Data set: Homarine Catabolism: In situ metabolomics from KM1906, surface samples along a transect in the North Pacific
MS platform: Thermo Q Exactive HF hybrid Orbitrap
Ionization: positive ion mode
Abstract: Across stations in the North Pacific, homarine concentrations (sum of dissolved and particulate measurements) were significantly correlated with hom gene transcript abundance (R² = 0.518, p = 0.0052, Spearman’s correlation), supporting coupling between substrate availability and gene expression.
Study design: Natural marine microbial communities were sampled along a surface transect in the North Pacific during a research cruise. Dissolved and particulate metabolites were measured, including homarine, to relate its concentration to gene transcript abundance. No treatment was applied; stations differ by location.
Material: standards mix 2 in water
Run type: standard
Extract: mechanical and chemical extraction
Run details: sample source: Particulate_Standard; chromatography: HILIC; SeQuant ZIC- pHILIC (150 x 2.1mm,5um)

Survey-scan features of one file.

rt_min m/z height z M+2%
8.88 123.117 3.5e4 - -
8.88 89.060 3.2e4 - -
8.88 243.207 2.8e4 - -
8.89 144.102 1.6e5 - -
8.89 306.118 1.6e5 - -
8.89 275.091 9.2e4 - -
8.89 131.118 4.3e4 - -
8.89 158.015 3.9e4 - -
8.89 227.184 2.8e4 - -
8.91 189.123 1.1e5 - -
8.91 278.995 7.9e4 - -
8.91 311.074 5.6e4 - -
8.91 219.047 4.3e4 - -
8.91 108.045 3.4e4 - -
8.92 190.050 5.4e4 - -
8.92 259.008 5.1e4 - -
8.92 198.185 4.3e4 - -
8.92 227.212 4.2e4 - -
8.92 226.108 4.2e4 - -
8.92 241.004 3.9e4 - -
8.92 144.138 3.3e4 - -
8.92 89.108 3.0e4 - -
8.94 101.060 6.4e4 - -
8.94 207.018 4.5e4 - -
8.94 91.042 3.8e4 - -
8.95 92.071 1.2e5 - -
8.95 229.199 3.7e4 - -
8.95 227.018 3.1e4 - -
8.95 143.030 3.0e4 - -
8.97 142.052 1.7e5 - -
8.97 74.061 7.4e4 - -
8.97 95.049 7.3e4 - -
8.97 129.102 4.4e4 - -
8.97 227.089 4.3e4 - -
8.97 107.086 2.9e4 - -
8.98 329.280 5.0e4 - -
8.98 147.081 4.0e4 - -
8.98 384.359 3.4e4 - -
8.98 90.056 3.0e4 - -
9.00 73.077 7.6e4 - -
9.00 156.077 5.3e4 - -
9.00 239.089 5.2e4 - -
9.00 122.097 3.8e4 - -
9.00 188.128 3.8e4 - -
9.00 369.135 3.7e4 - -
9.00 235.100 3.4e4 - -
9.01 263.234 6.8e4 - -
9.01 261.030 6.7e4 - -
9.01 170.118 4.6e4 - -
9.01 233.112 4.5e4 - -
9.01 221.102 4.5e4 - -
9.01 123.864 2.8e4 - -
9.03 97.017 7.3e4 - -
9.03 139.988 4.4e4 - -
9.03 159.030 4.0e4 - -
9.03 118.123 4.0e4 - -
9.04 389.124 7.5e4 - -
9.04 160.023 3.8e4 - -
9.04 103.087 3.7e4 - -
9.04 202.144 3.4e4 - -
9.04 171.138 3.2e4 - -
9.06 134.081 1.7e5 - -
9.06 189.076 1.7e5 - -
9.06 238.128 1.2e5 - -
9.06 122.081 7.3e4 - -
9.06 459.118 7.2e4 - -
9.06 105.045 6.1e4 - -
9.06 259.058 5.8e4 - -
9.06 229.072 4.6e4 - -
9.06 359.138 4.6e4 - -
9.06 103.039 4.5e4 - -
9.06 109.102 4.1e4 - -
9.06 209.154 4.1e4 - -
9.06 123.007 3.5e4 - -
9.07 127.073 1.6e5 - -
9.07 117.055 9.3e4 - -
9.07 126.066 5.0e4 - -
9.07 269.010 4.8e4 - -
9.07 234.134 4.5e4 - -
9.07 144.077 3.8e4 - -
9.07 236.074 3.6e4 - -
9.07 199.053 3.1e4 - -
9.09 404.571 1.4e5 - -
9.09 105.055 1.3e5 - -
9.09 211.058 1.1e5 - -
9.09 140.004 5.5e4 - -
9.09 164.136 5.1e4 - -
9.09 105.069 4.1e4 - -
9.09 125.020 2.9e4 - -
9.10 808.138 1.1e5 - -
9.10 419.316 3.0e4 - -
9.12 153.041 6.3e4 - -
9.12 228.233 4.3e4 - -
9.13 567.191 1.2e5 - -
9.13 142.123 4.1e4 - -
9.13 105.034 3.9e4 - -
9.15 342.152 1.7e5 - -
9.15 265.136 1.0e5 - -
9.15 809.138 7.5e4 - -
9.15 527.171 6.8e4 - -
